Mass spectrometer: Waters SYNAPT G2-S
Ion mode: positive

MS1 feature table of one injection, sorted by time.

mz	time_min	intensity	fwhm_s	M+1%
321.167	3.69	5.6e2	37	-
429.239	3.69	3.7e2	28	-
394.195	3.75	2.6e3	28	-
305.135	3.75	2.1e3	33	-
365.120	3.75	1.7e3	28	-
431.130	3.75	1.4e3	17	-
173.059	3.75	1.3e3	20	-
181.122	3.75	8.0e2	45	-
407.166	3.83	3.0e3	17	-
499.116	3.83	2.4e3	12	-
221.116	3.83	1.6e3	24	-
231.137	3.83	1.6e3	20	-
153.054	3.83	1.5e3	25	-
355.135	3.83	1.4e3	24	-
149.133	3.83	5.0e2	41	-
193.049	3.83	4.6e2	17	-
471.216	3.89	3.1e3	25	-
161.096	3.89	2.7e3	17	-
401.140	3.89	2.4e3	25	-
140.069	3.89	2.0e3	90	-
173.078	3.89	1.3e3	17	-
275.126	3.89	1.1e3	82	-
167.917	3.89	5.2e2	41	-
451.176	3.89	4.8e2	25	-
153.019	3.95	3.0e3	28	-
263.089	3.95	2.9e3	15	-
271.151	3.95	2.6e3	33	-
497.124	3.95	2.3e3	23	-
211.131	3.95	1.7e3	23	-
147.044	3.95	9.3e2	20	-
159.957	3.95	7.0e2	158	-
187.126	3.95	6.5e2	57	-
277.107	3.95	5.0e2	32	-
477.135	3.95	4.7e2	25	-
129.071	3.95	3.7e2	28	-
189.091	4.03	2.9e3	33	-
423.125	4.03	2.5e3	37	-
405.115	4.03	1.7e3	20	-
435.196	4.03	5.5e2	28	-
303.169	4.09	1.9e3	25	-
421.109	4.09	1.7e3	23	-
191.143	4.09	1.6e3	52	-
125.987	4.09	1.1e3	102	-
408.133	4.09	8.5e2	60	-
208.944	4.17	7.1e2	57	-
309.169	4.17	5.8e2	37	-
144.992	4.17	4.3e2	33	-
149.024	4.17	2.9e2	32	-
124.956	4.17	2.6e2	25	-
326.196	4.22	2.4e3	16	34
523.253	4.22	1.3e3	33	-
271.205	4.22	1.0e3	60	-
245.115	4.22	3.3e2	16	-
311.146	4.30	2.9e3	23	-
161.060	4.30	2.7e3	25	-
169.086	4.30	2.4e3	33	-
399.161	4.30	2.4e3	20	-
182.057	4.30	2.2e3	25	-
151.075	4.30	1.9e3	15	-
351.142	4.30	1.7e3	20	-
133.065	4.30	1.4e3	28	-
431.131	4.30	1.3e3	15	-
287.098	4.30	5.5e2	45	-
289.127	4.30	5.0e2	32	-
431.094	4.36	2.3e3	28	-
257.136	4.36	2.0e3	15	-
152.986	4.36	1.3e3	33	-
383.131	4.36	1.1e3	24	-
279.095	4.36	8.8e2	40	-
201.956	4.36	5.9e2	105	-
199.075	4.42	3.1e3	20	-
221.115	4.42	2.6e3	20	-
215.127	4.42	2.4e3	28	-
145.064	4.42	1.6e3	20	-
122.028	4.42	1.4e3	28	-
141.959	4.42	1.1e3	178	-
142.966	4.42	7.7e2	157	-
355.172	4.50	3.1e3	20	-
413.140	4.50	2.9e3	37	-
237.110	4.50	1.3e3	37	-
253.195	4.50	9.1e2	40	-
505.239	4.50	7.9e2	33	-
191.940	4.50	5.5e2	60	-
148.078	4.56	2.9e3	17	-
118.065	4.56	2.9e3	17	-
105.070	4.56	2.8e3	17	-
219.137	4.56	2.7e3	17	-
163.112	4.56	2.3e3	17	-
223.131	4.56	2.2e3	24	-
249.148	4.56	2.1e3	35	-
201.128	4.56	1.7e3	20	-
159.117	4.56	1.6e3	37	-
141.019	4.56	1.5e3	28	-
301.162	4.56	1.5e3	20	-
143.085	4.56	1.4e3	24	-
229.154	4.56	1.3e3	25	-
239.107	4.56	1.3e3	53	-
157.101	4.56	1.1e3	32	-
211.112	4.56	1.0e3	37	-
217.086	4.56	6.1e2	63	-
124.086	4.56	5.5e2	41	-
195.137	4.64	3.1e3	21	-
147.117	4.64	3.1e3	17	-
211.132	4.64	2.7e3	28	-
175.112	4.64	2.6e3	17	-
177.128	4.64	2.5e3	17	-
165.128	4.64	1.8e3	12	-
159.030	4.64	1.1e3	13	-
107.050	4.64	1.1e3	32	-
137.060	4.64	8.4e2	25	-
233.154	4.70	1.6e3	32	-
309.165	4.70	8.4e2	20	-
429.117	4.70	4.8e2	32	-
317.135	4.70	3.8e2	48	-
354.227	4.78	2.9e3	15	-
450.175	4.78	2.7e3	20	-
387.162	4.78	1.5e3	28	-
370.219	4.78	1.3e3	20	-
217.122	4.78	1.2e3	24	-
126.972	4.78	1.1e3	198	-
227.126	4.78	1.1e3	32	-
183.116	4.78	9.4e2	45	-
167.917	4.78	6.8e2	80	-
429.241	4.78	3.3e2	36	-
273.109	4.83	1.8e3	16	-
205.122	4.83	1.7e3	20	-
407.107	4.83	1.7e3	33	-
147.080	4.83	1.6e3	16	-
187.126	4.83	3.8e2	16	-
237.934	4.83	2.3e2	20	-
172.976	4.89	2.2e3	20	-
356.242	4.89	2.1e3	20	-
279.122	4.89	1.7e3	23	-
486.231	4.89	9.1e2	35	-
284.071	4.89	8.7e2	33	-
158.962	4.89	8.5e2	198	-
161.060	4.89	4.8e2	40	-
239.126	4.89	4.4e2	20	-
229.086	4.97	2.7e3	32	-
215.106	4.97	2.6e3	25	-
153.070	4.97	2.5e3	16	-
128.062	4.97	2.1e3	20	-
165.090	4.97	2.0e3	28	-
129.071	4.97	1.9e3	28	-
115.055	4.97	1.8e3	16	-
152.062	4.97	1.8e3	20	-
141.070	4.97	1.7e3	16	-
191.142	4.97	1.3e3	25	-
152.986	4.97	9.9e2	21	-
214.986	4.97	8.0e2	28	-
165.070	4.97	6.9e2	52	-
167.086	4.97	5.2e2	36	-
110.975	4.97	4.0e2	40	-
528.234	4.97	3.2e2	28	-
163.075	5.03	2.8e3	20	-
305.147	5.03	1.7e3	40	-
197.117	5.03	1.6e3	20	-
129.068	5.03	1.5e3	16	-
213.091	5.03	1.1e3	25	-
196.976	5.03	7.8e2	28	-
192.949	5.03	3.5e2	68	-
111.969	5.03	2.8e2	40	-
457.203	5.11	3.2e3	33	-
223.169	5.11	2.1e3	33	-
445.109	5.11	1.4e3	12	-
264.126	5.11	1.4e3	16	-
281.172	5.11	1.3e3	25	-
268.910	5.11	9.9e2	88	-
471.183	5.11	4.6e2	25	-
145.930	5.11	3.9e2	56	-
179.918	5.11	3.3e2	61	-
203.107	5.17	3.0e3	13	-
283.086	5.17	2.6e3	28	-
191.107	5.17	2.3e3	16	-
289.102	5.17	2.0e3	23	-
243.102	5.17	5.6e2	45	-
281.136	5.17	5.4e2	32	-
124.956	5.17	5.4e2	65	-
115.965	5.25	8.5e2	137	-
223.907	5.25	6.7e2	148	-
110.009	5.25	3.0e2	48	-
116.951	5.25	2.4e2	28	-
431.188	5.30	2.4e3	32	-
151.922	5.30	8.9e2	133	-
245.895	5.30	5.6e2	61	-
131.050	5.30	5.0e2	32	-
287.100	5.30	4.9e2	53	-
195.912	5.36	3.2e3	90	11
137.988	5.36	3.1e3	187	-
113.964	5.36	2.5e3	248	-
409.184	5.36	1.4e3	23	-
236.939	5.36	1.0e3	88	-
112.956	5.36	7.2e2	175	-
130.967	5.36	7.0e2	170	-
131.951	5.36	5.2e2	145	-
209.939	5.36	4.1e2	109	-
101.940	5.36	3.8e2	68	-
187.126	5.36	3.5e2	28	-
209.928	5.36	3.2e2	28	-
303.170	5.44	2.7e3	20	-
383.132	5.44	1.7e3	16	-
233.079	5.44	1.6e3	16	-
370.222	5.44	1.3e3	57	-
218.928	5.44	9.9e2	88	-
250.899	5.44	4.2e2	28	-
192.922	5.44	2.8e2	32	-
235.169	5.50	1.8e3	17	-
190.933	5.50	1.5e3	85	-
217.158	5.50	1.4e3	28	-
245.076	5.50	1.1e3	36	-
117.935	5.50	1.0e3	178	-
398.255	5.50	3.4e2	25	-
385.146	5.58	3.0e3	17	-
455.185	5.58	1.1e3	25	-
299.127	5.58	9.6e2	25	-
331.209	5.58	8.3e2	37	-
239.059	5.58	7.3e2	20	-
115.055	5.63	2.9e3	17	-
253.142	5.63	1.9e3	17	-
316.211	5.63	1.6e3	20	-
282.221	5.63	3.9e2	49	-
156.042	5.71	4.5e2	141	-
179.063	5.71	3.0e2	48	-
431.094	5.83	1.7e3	20	-
410.148	5.83	1.3e3	24	-
415.157	5.83	8.3e2	25	-
221.116	5.91	2.8e3	20	-
130.050	5.91	2.2e3	78	-
269.137	5.91	2.0e3	15	-
345.188	5.91	1.6e3	24	-
399.162	5.91	1.2e3	29	-
167.070	5.91	9.5e2	29	-
414.269	5.91	7.3e2	40	-
409.182	5.97	3.0e3	20	-
233.153	5.97	2.3e3	83	-
149.060	5.97	2.0e3	49	-
319.152	5.97	9.4e2	20	-
225.146	5.97	9.2e2	37	-
173.079	5.97	6.3e2	48	-
141.019	6.05	2.8e3	33	-
166.085	6.05	1.5e3	32	-
147.079	6.05	1.4e3	34	-
199.112	6.05	1.3e3	29	-
205.086	6.05	1.1e3	32	-
325.161	6.05	5.9e2	37	-
431.187	6.11	2.5e3	32	-
427.156	6.11	1.9e3	46	-
187.112	6.11	1.4e3	70	-
260.127	6.11	1.3e3	32	-
277.144	6.11	1.1e3	22	-
152.062	6.19	3.0e3	33	-
433.144	6.19	2.1e3	29	-
153.069	6.19	2.1e3	29	-
203.143	6.19	2.1e3	66	-
303.169	6.19	1.7e3	36	-
471.220	6.25	2.5e3	33	-
118.065	6.25	2.5e3	62	-
377.193	6.25	2.1e3	62	-
447.035	6.25	2.0e3	16	-
273.183	6.25	1.7e3	71	-
235.094	6.25	1.6e3	12	-
363.178	6.31	2.7e3	41	-
429.172	6.31	2.4e3	24	-
352.211	6.31	2.1e3	45	-
311.145	6.31	2.0e3	38	-
215.143	6.31	1.2e3	29	-
335.182	6.31	8.8e2	29	-
109.102	6.39	2.9e3	63	-
189.054	6.39	2.5e3	29	-
203.070	6.39	2.3e3	37	-
137.096	6.39	2.2e3	33	-
157.101	6.39	2.0e3	62	-
307.151	6.39	2.0e3	70	-
183.117	6.39	1.9e3	33	-
175.112	6.39	1.7e3	82	-
185.132	6.39	1.5e3	83	-
527.244	6.39	1.5e3	29	-
155.086	6.39	1.5e3	38	-
189.127	6.39	1.3e3	79	-
211.147	6.39	1.2e3	38	-
121.065	6.39	1.2e3	87	-
171.117	6.45	3.0e3	29	-
289.217	6.45	2.8e3	21	-
129.069	6.45	2.5e3	54	-
451.156	6.45	2.3e3	34	-
213.164	6.45	2.1e3	29	-
239.163	6.45	2.1e3	70	-
387.161	6.45	1.8e3	54	-
331.117	6.45	1.7e3	50	-
197.132	6.45	1.6e3	53	-
201.054	6.45	1.4e3	29	-
425.176	6.45	1.2e3	24	-
221.153	6.54	3.1e3	66	-
163.112	6.54	2.4e3	24	-
209.117	6.54	2.3e3	29	-
441.171	6.54	1.9e3	21	-
161.059	6.54	1.8e3	34	-
249.148	6.54	1.7e3	36	-
493.165	6.54	1.7e3	24	-
173.096	6.54	1.6e3	62	-
335.145	6.54	1.6e3	29	-
291.156	6.54	1.6e3	82	-
275.200	6.54	1.3e3	46	-
265.141	6.54	1.2e3	53	-
263.163	6.60	3.1e3	38	-
323.183	6.60	3.0e3	50	-
337.162	6.60	2.7e3	21	-
261.146	6.60	2.6e3	33	-
247.169	6.60	2.5e3	75	-
219.137	6.60	2.4e3	67	-
397.183	6.60	2.2e3	22	-
339.177	6.60	2.2e3	58	-
172.976	6.60	2.0e3	79	-
316.156	6.60	1.7e3	21	-
205.122	6.60	1.5e3	87	-
397.255	6.60	1.4e3	46	-
191.143	6.60	1.3e3	87	-
333.167	6.60	1.2e3	53	-
207.138	6.60	1.1e3	110	-
389.194	6.60	8.4e2	34	-
607.308	6.68	2.9e3	29	-
319.152	6.68	2.1e3	46	-
143.086	6.68	1.9e3	58	-
293.172	6.68	1.8e3	38	-
229.159	6.68	1.8e3	42	-
301.140	6.68	1.1e3	66	-
193.122	6.74	3.1e3	37	-
245.153	6.74	2.7e3	46	-
175.148	6.74	1.6e3	99	-
347.183	6.74	1.6e3	58	-
429.209	6.74	1.3e3	17	-
553.260	6.74	1.3e3	46	-
367.207	6.74	1.1e3	50	-
287.162	6.74	9.5e2	66	-
149.133	6.80	3.2e3	65	-
483.218	6.80	2.9e3	46	-
259.132	6.80	2.7e3	58	-
177.127	6.80	2.1e3	70	-
151.075	6.80	2.1e3	24	-
261.184	6.80	1.7e3	46	-
412.165	6.80	1.2e3	24	-
407.204	6.80	1.1e3	34	-
353.193	6.88	2.8e3	55	-
173.133	6.88	2.4e3	78	-
309.167	6.88	2.4e3	78	-
409.219	6.88	2.4e3	58	-
374.276	6.88	2.0e3	46	-
342.172	6.88	1.9e3	41	-
375.178	6.88	1.6e3	29	-
159.080	6.88	1.5e3	24	-
236.169	6.88	1.4e3	83	-
335.185	6.88	1.2e3	69	-
320.184	6.88	1.2e3	34	-
207.101	6.88	9.6e2	29	-
339.268	6.94	3.1e3	17	-
425.213	6.94	3.1e3	17	-
309.204	6.94	1.8e3	25	-
251.200	6.94	1.7e3	29	-
431.314	6.94	1.2e3	29	-
414.267	6.94	1.2e3	36	-
379.209	6.94	1.0e3	32	-
365.193	7.02	2.7e3	51	-
393.223	7.02	2.5e3	58	-
391.208	7.02	2.2e3	46	-
275.124	7.02	2.1e3	20	-
421.218	7.02	2.1e3	29	-
523.248	7.02	1.7e3	41	-
351.179	7.02	1.7e3	54	-
307.188	7.02	1.5e3	41	-
375.213	7.02	1.5e3	29	-
417.224	7.02	1.1e3	37	-
429.241	7.02	1.0e3	20	-
337.198	7.02	9.7e2	46	-
263.199	7.02	8.0e2	29	-
199.148	7.08	1.7e3	82	-
215.179	7.08	1.7e3	37	-
567.277	7.08	1.5e3	12	-
251.163	7.16	2.9e3	29	-
413.265	7.16	2.7e3	123	-
377.229	7.16	2.7e3	34	-
511.225	7.16	2.3e3	25	-
271.169	7.16	2.0e3	20	-
435.234	7.16	1.7e3	32	-
319.227	7.16	1.4e3	37	-
471.256	7.16	9.2e2	45	-
533.233	7.16	9.0e2	24	-
331.189	7.16	8.1e2	29	-
463.192	7.22	2.5e3	45	-
397.309	7.22	1.6e3	44	-
140.069	7.22	1.5e3	61	-
329.175	7.22	8.2e2	28	-
279.193	7.22	7.0e2	32	-
190.933	7.22	4.7e2	35	-
493.239	7.28	6.4e2	24	-
293.211	7.28	5.0e2	24	-
411.290	7.28	4.3e2	32	-
366.263	7.36	2.4e3	21	-
471.250	7.36	1.3e3	32	-
339.178	7.36	1.2e3	17	-
249.146	7.36	6.4e2	35	-
